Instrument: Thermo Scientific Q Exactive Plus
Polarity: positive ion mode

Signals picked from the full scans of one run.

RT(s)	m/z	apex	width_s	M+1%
46	204.0973	2.1e6	6	-
46	319.1499	2.1e6	5	-
46	333.1650	2.0e6	3	-
46	273.1441	1.4e6	4	-
46	275.1346	1.2e6	3	-
46	308.1337	1.2e6	4	-
46	221.0766	1.1e6	3	-
46	136.5893	1.0e6	4	-
46	248.0874	1.0e6	3	-
46	101.0708	9.9e5	3	-
46	238.1547	9.6e5	5	-
46	323.1447	8.7e5	8	-
46	223.1439	8.6e5	3	-
46	113.5866	6.9e5	3	-
46	194.1021	6.7e5	3	-
46	317.1451	6.2e5	5	-
47	289.1502	4.4e6	3	-
47	186.0160	4.3e6	3	-
47	270.1181	4.0e6	3	-
47	252.1075	3.9e6	3	-
47	177.0868	3.9e6	3	-
47	200.0438	3.4e6	2	-
47	131.5420	2.9e6	3	-
47	266.1231	2.8e6	3	-
47	164.0916	2.7e6	3	-
47	85.0478	2.7e6	3	-
47	114.0548	2.7e6	3	-
47	243.1337	2.5e6	3	-
47	259.1396	2.5e6	3	-
47	157.0970	2.4e6	2	-
47	462.1808	2.1e6	3	-
47	179.1156	2.1e6	3	-
47	364.0632	1.9e6	2	-
47	139.5307	1.7e6	3	-
47	291.1182	1.6e6	2	-
47	207.0973	1.5e6	3	-
47	234.1082	1.5e6	4	-
47	178.0708	1.4e6	6	-
47	309.1285	1.4e6	3	-
47	300.1286	1.4e6	3	-
